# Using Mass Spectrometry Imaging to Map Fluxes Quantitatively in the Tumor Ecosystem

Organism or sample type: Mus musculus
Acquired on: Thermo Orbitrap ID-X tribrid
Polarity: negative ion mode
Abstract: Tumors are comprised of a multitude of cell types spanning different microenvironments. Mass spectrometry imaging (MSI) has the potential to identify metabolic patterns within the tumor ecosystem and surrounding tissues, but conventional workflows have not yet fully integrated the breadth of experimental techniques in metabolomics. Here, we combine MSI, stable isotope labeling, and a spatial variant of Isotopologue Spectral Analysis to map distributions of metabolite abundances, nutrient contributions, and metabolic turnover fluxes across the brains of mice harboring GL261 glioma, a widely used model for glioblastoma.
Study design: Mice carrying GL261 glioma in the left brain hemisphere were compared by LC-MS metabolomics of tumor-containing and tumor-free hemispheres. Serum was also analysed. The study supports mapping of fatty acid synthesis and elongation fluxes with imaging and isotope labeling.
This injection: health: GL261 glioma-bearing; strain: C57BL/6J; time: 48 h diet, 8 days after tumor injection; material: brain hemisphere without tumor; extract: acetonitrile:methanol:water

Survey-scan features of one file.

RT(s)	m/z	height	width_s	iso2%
187	99.926	8.0e3	10	-
187	187.042	6.6e3	10	-
187	265.044	6.1e3	17	-
187	191.056	3.0e3	21	-
187	159.010	2.7e3	8	-
187	99.045	2.5e3	10	-
187	168.050	2.0e3	10	-
187	190.036	1.9e3	21	-
189	381.007	5.7e3	17	-
189	72.993	5.1e3	12	-
189	502.990	2.7e3	19	-
189	454.149	2.0e3	17	-
189	435.089	1.4e3	25	-
191	92.025	1.6e4	10	-
191	189.040	9.8e3	8	-
191	495.118	7.1e3	15	-
191	78.967	6.1e3	10	-
191	243.057	6.0e3	12	-
191	722.353	5.5e3	15	-
191	157.013	4.1e3	11	-
191	454.152	2.4e3	13	-
191	99.020	2.2e3	15	-
191	152.035	2.1e3	8	-
191	303.029	2.0e3	17	-
191	281.036	1.4e3	17	-
192	487.133	2.0e4	13	5
192	279.039	3.8e3	17	-
192	327.064	3.8e3	10	-
192	509.116	3.2e3	8	-
192	73.029	2.5e3	42	-
192	424.015	2.2e3	15	-
192	303.084	1.7e3	19	-
194	159.010	1.8e4	11	-
194	171.064	1.7e4	8	-
194	289.068	8.4e3	17	-
194	72.993	7.7e3	8	-
194	110.025	7.2e3	15	-
194	415.137	5.3e3	10	-
194	158.014	4.2e3	11	-
194	82.030	3.6e3	15	-
194	200.056	2.6e3	17	-
194	112.017	2.1e3	11	-
194	319.078	1.8e3	11	-
194	562.958	1.3e3	11	-
194	342.988	1.3e3	19	-
196	146.046	2.4e4	13	-
196	189.040	1.5e4	8	-
196	187.072	1.1e4	8	-
196	425.014	1.1e4	15	-
196	256.960	7.9e3	15	-
196	165.019	5.8e3	6	-
196	173.496	5.6e3	33	-
196	401.083	4.5e3	11	-
196	154.998	4.3e3	10	-
196	502.993	3.6e3	19	-
196	424.019	3.2e3	17	-
196	390.116	3.2e3	11	-
196	87.045	3.1e3	50	-
196	187.042	2.8e3	8	-
196	274.971	2.6e3	15	-
196	255.964	2.4e3	11	-
196	189.004	2.1e3	29	-
196	140.035	1.8e3	15	-
196	461.154	1.8e3	8	-
196	360.998	1.4e3	15	-
196	122.025	1.4e3	23	-
196	484.980	1.4e3	15	-
196	347.036	1.3e3	17	-
198	80.916	2.3e4	8	-
198	379.101	1.3e4	10	-
198	83.025	1.2e4	8	-
198	99.926	7.9e3	13	-
198	147.030	7.8e3	11	-
198	293.052	6.7e3	13	-
198	136.028	5.2e3	15	-
198	96.985	3.7e3	8	-
198	245.078	3.1e3	15	-
198	195.044	2.8e3	8	-
198	136.033	2.1e3	17	-
198	91.030	2.0e3	10	-
198	417.078	1.9e3	23	-
198	225.055	1.4e3	19	-
200	322.988	2.5e4	11	98
200	135.028	1.1e4	8	-
200	89.023	4.3e3	11	-
200	346.119	2.7e3	19	-
200	180.842	2.3e3	13	-
200	103.015	1.4e3	15	-
202	142.917	6.5e3	13	-
202	140.919	6.3e3	10	-
202	102.020	4.1e3	13	-
202	178.844	1.9e3	12	-
202	431.143	1.6e3	11	-
202	525.665	1.3e3	39	-
204	157.013	1.5e4	17	-
204	252.884	8.6e3	13	-
204	163.061	3.6e3	13	-
204	254.934	3.3e3	12	-
204	169.849	2.9e3	15	-
204	167.851	2.3e3	13	-
